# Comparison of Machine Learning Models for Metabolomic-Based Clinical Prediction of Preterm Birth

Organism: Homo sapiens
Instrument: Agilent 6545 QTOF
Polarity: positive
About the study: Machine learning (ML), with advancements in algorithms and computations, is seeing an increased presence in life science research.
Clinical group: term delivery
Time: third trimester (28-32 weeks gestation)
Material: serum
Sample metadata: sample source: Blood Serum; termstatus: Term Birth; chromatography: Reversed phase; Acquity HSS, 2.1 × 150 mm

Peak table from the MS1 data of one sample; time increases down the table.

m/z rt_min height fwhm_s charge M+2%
157.083 0.61 1.2e3 29 - -
66.018 0.74 1.6e3 3 - -
168.025 0.74 1.3e3 3 - -
91.014 0.75 4.0e3 4 - -
73.532 0.75 2.4e3 3 - -
126.999 0.75 1.9e3 3 - -
68.982 0.75 1.2e3 4 - -
309.164 0.76 2.3e3 2 - -
146.080 0.76 1.2e3 2 - -
224.127 0.76 8.8e2 2 - -
130.086 0.76 4.5e3 2 1 -
133.097 0.76 1.2e3 2 - -
116.070 0.76 1.1e3 3 - -
146.165 0.77 1.7e3 4 - -
156.077 0.77 1.3e3 4 - -
272.943 0.78 1.9e3 2 - -
310.185 0.78 1.1e3 3 - -
204.957 0.78 1.1e3 2 - -
243.941 0.78 9.3e2 2 - -
212.040 0.79 8.5e2 5 - -
189.160 0.79 3.4e3 4 1 -
327.050 0.80 3.2e3 3 - -
169.095 0.80 2.2e3 4 - -
287.069 0.80 9.2e2 3 - -
170.093 0.81 8.3e2 4 - -
259.063 0.81 1.2e3 3 - -
177.060 0.81 9.0e2 3 - -
906.823 0.82 4.2e3 3 1 -
974.810 0.82 2.6e3 3 1 -
378.898 0.82 1.5e3 3 - -
736.855 0.82 1.5e3 2 - -
668.867 0.82 1.4e3 3 - -
600.880 0.82 1.2e3 2 - -
164.920 0.82 1.1e3 2 - -
804.841 0.82 1.1e3 2 - -
872.828 0.82 8.4e2 2 - -
242.924 0.83 6.1e3 3 - -
446.885 0.83 1.4e3 3 - -
310.911 0.83 9.0e2 3 - -
448.178 0.83 2.7e3 1 - -
454.202 0.83 1.6e3 1 - -
221.018 0.84 4.2e3 3 - -
484.052 0.84 3.1e3 3 - -
556.858 0.84 2.8e3 1 - -
692.831 0.84 2.7e3 1 - -
624.845 0.84 2.4e3 1 - -
552.039 0.84 9.1e2 2 - -
605.180 0.84 6.0e3 1 1 -
420.883 0.84 5.3e3 1 - -
352.896 0.84 4.6e3 1 - -
488.870 0.84 3.1e3 2 - -
284.909 0.84 1.8e3 2 - -
422.881 0.84 1.3e3 1 - -
232.896 0.84 1.3e3 2 - -
354.893 0.84 1.2e3 1 - -
553.166 0.84 8.4e2 2 - -
218.919 0.85 6.3e3 2 - -
410.854 0.85 2.1e3 1 - -
342.867 0.85 1.3e3 2 - -
412.852 0.85 1.2e3 1 - -
478.841 0.85 1.1e3 1 - -
344.864 0.85 8.3e2 2 - -
400.826 0.85 1.0e3 3 - -
274.880 0.85 9.3e2 3 - -
402.823 0.85 9.1e2 2 - -
364.052 0.86 1.0e3 3 - -
208.891 0.86 1.5e3 3 - -
206.894 0.87 2.9e3 3 - -
317.157 0.88 2.1e3 2 - -
98.058 0.90 1.0e3 1 - -
60.080 0.90 8.9e2 6 - -
383.114 0.90 2.5e3 8 - -
219.026 0.90 1.6e3 6 - -
152.022 0.90 1.1e3 3 - -
249.106 0.90 9.2e2 2 - -
90.091 0.91 3.1e3 15 - -
129.102 0.91 2.4e3 7 - -
430.695 0.91 1.3e3 3 - -
177.134 0.91 1.2e3 9 - -
173.114 0.91 9.9e2 8 - -
490.650 0.91 9.1e2 3 - -
94.065 0.91 6.4e3 5 1 -
198.862 0.91 2.5e3 4 - -
258.817 0.91 1.7e3 4 - -
372.736 0.91 1.6e3 4 - -
432.692 0.91 1.2e3 3 - -
80.947 0.92 5.0e3 8 - -
137.051 0.92 1.3e3 4 - -
154.058 0.92 9.3e2 8 - -
256.820 0.92 3.9e3 5 - -
314.778 0.92 1.8e3 4 - -
374.733 0.92 1.3e3 4 - -
96.922 0.92 1.2e3 6 - -
312.781 0.92 1.0e3 4 - -
376.927 0.92 8.6e2 6 - -
254.823 0.93 2.9e3 5 - -
196.864 0.93 2.5e3 4 - -
82.944 0.93 1.4e3 8 - -
316.774 0.93 9.6e2 4 - -
370.739 0.93 9.1e2 4 - -
230.953 0.93 8.8e2 3 - -
182.058 0.93 8.3e2 4 - -
320.965 0.93 8.3e2 7 - -
203.149 0.94 3.3e3 2 - -
318.968 0.94 1.2e3 7 - -
219.170 0.94 1.7e3 5 - -
228.170 0.94 8.4e2 3 - -
74.096 0.95 1.2e3 5 - -
378.924 0.95 9.5e2 6 - -
162.050 0.95 1.2e3 4 - -
110.060 0.96 2.8e3 7 - -
143.117 0.96 2.3e3 4 - -
215.175 0.96 1.6e3 6 - -
261.010 0.96 1.3e3 7 - -
156.100 0.96 9.0e2 7 - -
277.214 0.96 2.6e3 3 1 -
302.124 0.96 1.9e3 7 - -
116.106 0.96 1.8e3 7 - -
191.040 0.96 1.4e3 6 - -
123.091 0.96 1.3e3 6 - -
270.957 0.96 1.3e3 5 - -
99.092 0.96 1.2e3 3 - -
176.127 0.96 1.2e3 9 - -
153.102 0.96 9.0e2 4 - -
396.007 0.96 8.9e2 7 - -
155.118 0.96 8.8e2 4 - -
158.118 0.97 5.6e3 7 1 -
154.084 0.97 2.9e3 9 - -
186.148 0.97 1.0e3 8 - -
178.086 0.97 8.7e2 7 - -
102.127 0.97 8.7e2 7 - -
174.151 0.97 8.6e2 6 - -
124.076 0.97 8.3e2 7 - -
338.049 0.97 5.2e3 8 1 30
180.100 0.97 2.6e3 7 - -
191.049 0.97 2.0e3 3 - -
158.153 0.97 1.9e3 8 - -
184.107 0.97 1.6e3 8 - -
213.123 0.99 2.5e3 7 - -
60.055 0.99 2.2e3 11 - -
227.125 0.99 6.9e3 6 - -
147.076 1.00 3.0e3 14 - -
169.058 1.00 1.7e3 11 - -
174.095 1.00 8.6e2 8 - -
102.091 1.00 1.4e3 9 - -
205.067 1.01 2.1e3 12 - -
164.091 1.01 1.1e3 10 - -
178.107 1.01 4.1e3 11 - -
160.036 1.01 2.5e3 11 1 -
174.013 1.01 1.3e3 5 - -
226.116 1.01 1.1e3 8 - -
210.111 1.01 1.0e3 7 - -
182.081 1.02 3.0e3 9 1 -
241.154 1.02 3.0e3 8 1 -
170.079 1.02 1.9e3 9 - -
365.104 1.02 1.2e3 11 - -
242.100 1.02 1.2e3 8 - -
146.092 1.02 1.9e3 8 - -
120.065 1.02 1.6e3 14 - -
129.065 1.02 1.1e3 11 - -
152.069 1.02 9.5e2 12 - -
139.056 1.02 9.3e2 10 - -
169.035 1.03 4.9e3 7 - -
231.083 1.03 2.8e3 11 - -
291.103 1.03 2.6e3 8 - -
262.127 1.03 1.8e3 8 1 -
208.069 1.03 1.7e3 9 - -
320.157 1.03 1.6e3 7 - -
208.094 1.03 1.5e3 8 - -
141.068 1.03 1.4e3 13 - -
128.070 1.03 1.4e3 12 - -
173.042 1.03 1.3e3 9 - -
212.089 1.03 1.2e3 10 - -
174.113 1.03 9.9e2 8 - -
280.138 1.04 4.4e3 4 - -
186.112 1.04 3.8e3 8 - -
160.097 1.04 2.3e3 11 - -
156.063 1.04 2.3e3 10 - -
150.058 1.04 2.2e3 9 - -
204.123 1.04 1.3e3 10 - -
133.079 1.04 1.3e3 10 - -
205.048 1.04 1.1e3 5 - -
261.093 1.04 9.0e2 10 - -
244.079 1.04 8.7e2 10 - -
224.089 1.04 8.3e2 9 - -
209.090 1.04 8.3e2 9 - -
214.070 1.04 5.4e3 9 - -
188.128 1.04 3.3e3 8 - -
198.074 1.04 2.7e3 10 - -
220.117 1.04 2.7e3 10 - -
240.083 1.04 2.2e3 8 - -
229.118 1.04 1.3e3 7 - -
110.071 1.04 1.3e3 10 - -
172.040 1.04 1.1e3 8 - -
186.087 1.05 6.2e3 7 - -
217.118 1.05 2.1e3 9 - -
217.068 1.05 1.9e3 11 - -
219.083 1.05 1.5e3 8 - -
216.073 1.05 9.0e2 7 - -
159.027 1.05 8.4e2 9 - -
200.089 1.05 1.6e3 10 - -
216.097 1.05 1.5e3 10 - -
202.108 1.05 1.3e3 9 - -
232.118 1.05 1.0e3 9 - -
172.096 1.05 9.8e2 8 - -
127.047 1.06 2.0e3 9 - -
289.088 1.06 1.5e3 9 - -
228.084 1.06 1.4e3 10 - -
156.138 1.06 1.1e3 9 - -
188.092 1.06 1.1e3 12 - -
108.044 1.06 1.1e3 9 - -
152.031 1.06 9.1e2 11 - -
245.099 1.06 8.4e2 11 - -
213.036 1.06 7.0e3 7 - -
190.107 1.06 1.9e3 11 - -
184.058 1.07 1.3e3 10 - -
70.065 1.09 1.2e3 10 - -
117.074 1.09 2.1e3 10 - -
203.088 1.09 8.9e2 7 - -
86.096 1.10 3.3e3 8 - -
260.113 1.10 1.6e3 11 - -
192.086 1.11 2.6e3 11 - -
175.047 1.11 2.5e3 9 - -
294.153 1.11 1.2e3 12 - -
154.047 1.11 4.6e3 9 - -
153.065 1.15 2.9e3 7 - -
156.036 1.15 2.0e3 9 - -
131.929 1.16 1.6e3 9 - -
98.984 1.16 1.1e3 9 - -
223.048 1.16 1.4e3 10 - -
182.950 1.17 1.4e3 9 - -
114.024 1.18 1.8e3 6 - -
321.015 1.18 9.2e2 6 - -
113.031 1.18 1.7e3 12 - -
103.022 1.19 4.7e3 7 - -
209.059 1.19 3.3e3 7 - -
81.009 1.19 2.1e3 7 - -
94.504 1.20 1.1e3 6 - -
202.059 1.20 9.3e2 7 - -
112.530 1.20 5.9e3 7 - -
120.014 1.20 1.1e3 7 - -
238.013 1.21 3.3e3 7 - -
104.039 1.21 1.8e3 7 - -
188.000 1.21 1.8e3 7 - -
94.017 1.21 1.0e3 6 - -
286.043 1.21 1.0e3 5 - -
113.963 1.22 3.6e3 5 - -
112.990 1.22 1.5e3 6 - -
193.997 1.22 1.3e3 5 - -
269.053 1.23 6.1e3 4 1 -
126.054 1.23 4.0e3 8 - -
192.979 1.23 3.6e3 5 - -
158.045 1.23 2.2e3 4 - -
72.937 1.23 1.9e3 6 - -
136.048 1.23 1.6e3 2 - -
215.069 1.23 3.7e3 3 - -
66.004 1.23 2.4e3 6 - -
86.517 1.23 1.3e3 4 - -
137.019 1.23 9.3e2 4 - -
156.063 1.25 3.3e3 8 - -
140.031 1.25 2.7e3 6 - -
270.107 1.25 1.5e3 5 - -
324.127 1.25 1.1e3 3 - -
108.044 1.25 1.1e3 3 - -
135.003 1.25 4.6e3 10 - -
219.083 1.25 4.0e3 7 1 -
196.042 1.25 2.2e3 2 - -
313.080 1.25 1.8e3 9 - -
391.075 1.25 1.6e3 6 - -
240.083 1.25 1.3e3 5 - -
149.046 1.25 1.0e3 5 - -
208.068 1.25 1.0e3 4 - -
208.094 1.25 9.3e2 5 - -
302.120 1.26 3.9e3 4 1 -
205.067 1.26 3.3e3 6 - -
284.169 1.26 2.6e3 2 - -
194.619 1.26 1.3e3 4 - -
315.001 1.26 1.3e3 5 - -
263.109 1.26 1.2e3 7 - -
148.096 1.26 4.9e3 4 - -
299.195 1.26 3.3e3 3 1 -
230.063 1.26 2.8e3 4 - -
203.138 1.26 2.7e3 4 - -
318.078 1.26 2.6e3 4 - -
204.062 1.26 2.5e3 4 - -
146.117 1.26 2.1e3 4 - -
386.200 1.26 1.9e3 2 - -
388.228 1.26 1.7e3 3 - -
187.109 1.26 1.7e3 4 - -
222.132 1.26 1.7e3 3 - -
267.058 1.26 1.6e3 3 - -
143.117 1.26 1.3e3 4 - -
206.101 1.26 1.3e3 3 - -
308.132 1.26 1.2e3 4 - -
246.098 1.26 1.2e3 5 - -
339.138 1.26 1.2e3 3 - -
204.086 1.26 1.1e3 4 - -
217.123 1.26 1.1e3 4 - -
162.076 1.26 1.0e3 4 - -
325.157 1.26 1.0e3 3 - -
214.142 1.26 9.7e2 5 - -
157.097 1.26 9.6e2 5 - -
99.091 1.26 8.5e2 3 - -
290.084 1.26 8.5e2 4 - -
381.135 1.26 8.4e2 4 - -
158.117 1.27 6.9e3 3 1 -
216.097 1.27 6.4e3 3 1 -
174.113 1.27 6.3e3 4 - -
96.044 1.27 5.1e3 4 - -
176.091 1.27 4.8e3 3 - -
208.153 1.27 3.6e3 3 - -
216.122 1.27 3.4e3 3 - -
146.091 1.27 3.4e3 4 - -
128.070 1.27 3.2e3 3 - -
190.053 1.27 2.9e3 3 - -
138.090 1.27 2.8e3 4 - -
104.052 1.27 2.7e3 4 - -
204.123 1.27 2.7e3 5 - -
172.096 1.27 2.4e3 4 - -
293.242 1.27 2.4e3 3 - -
152.031 1.27 2.4e3 5 - -
152.069 1.27 2.3e3 6 - -
293.169 1.27 2.3e3 3 - -
191.018 1.27 2.3e3 3 - -
184.103 1.27 2.1e3 3 - -
318.118 1.27 2.0e3 2 - -
102.127 1.27 1.9e3 4 - -
312.110 1.27 1.9e3 3 - -
219.098 1.27 1.7e3 3 - -
201.123 1.27 1.7e3 3 - -
102.054 1.27 1.7e3 5 - -
287.649 1.27 1.7e3 4 - -
126.065 1.27 1.5e3 3 - -
167.089 1.27 1.3e3 2 - -
326.122 1.27 1.3e3 3 - -
170.117 1.27 1.3e3 4 - -
174.077 1.27 1.3e3 4 - -
132.065 1.27 1.2e3 4 - -
190.143 1.27 1.2e3 4 - -
323.194 1.27 1.2e3 3 - -
359.044 1.27 1.1e3 3 - -
288.146 1.27 1.1e3 3 - -
247.128 1.27 1.1e3 3 - -
254.123 1.27 1.1e3 2 - -
337.062 1.27 1.1e3 3 - -
234.098 1.27 1.1e3 3 - -
102.091 1.27 1.1e3 4 - -
98.096 1.27 9.4e2 5 - -
245.151 1.27 9.3e2 4 - -
310.145 1.27 9.2e2 3 - -
104.070 1.27 9.0e2 7 - -
282.118 1.27 8.6e2 5 - -
277.088 1.27 8.2e2 4 - -
201.159 1.27 8.2e2 4 - -
215.175 1.27 6.7e3 4 1 -
95.049 1.27 5.8e3 3 - -
344.132 1.27 4.6e3 3 1 -
153.064 1.27 4.5e3 7 - -
110.059 1.27 4.2e3 5 - -
232.117 1.27 3.9e3 5 - -
144.111 1.27 3.8e3 3 - -
153.040 1.27 3.1e3 4 - -
139.050 1.27 2.7e3 4 - -
174.149 1.27 2.6e3 9 1 -
215.138 1.27 2.5e3 3 - -
242.100 1.27 2.2e3 4 - -
260.112 1.27 2.1e3 3 - -
259.127 1.27 1.9e3 3 - -
172.132 1.27 1.7e3 5 - -
200.127 1.27 1.7e3 5 - -
84.044 1.27 1.6e3 4 - -
170.080 1.27 1.5e3 6 - -
171.112 1.27 1.5e3 5 - -
231.046 1.27 1.4e3 4 - -
250.127 1.27 1.3e3 3 - -
292.138 1.27 1.1e3 3 - -
181.098 1.27 1.1e3 4 - -
171.148 1.27 1.1e3 4 - -
357.164 1.27 1.1e3 2 - -
176.127 1.27 1.1e3 5 - -
125.072 1.27 1.1e3 6 - -
227.138 1.27 1.1e3 3 - -
128.106 1.27 1.1e3 4 - -
122.096 1.27 1.1e3 4 - -
297.179 1.27 9.2e2 4 - -
260.158 1.27 9.2e2 2 - -
155.082 1.27 9.1e2 4 - -
230.110 1.27 8.8e2 4 - -
450.195 1.27 8.8e2 2 - -
56.049 1.27 8.6e2 4 - -
178.086 1.27 8.5e2 4 - -
112.050 1.27 8.4e2 1 - -
186.148 1.28 5.1e3 4 1 -
166.085 1.28 4.7e3 5 - -
198.112 1.28 4.5e3 4 - -
116.106 1.28 3.5e3 4 - -
244.126 1.28 3.5e3 3 - -
154.085 1.28 3.4e3 6 - -
226.107 1.28 3.1e3 4 - -
100.075 1.28 3.1e3 5 - -
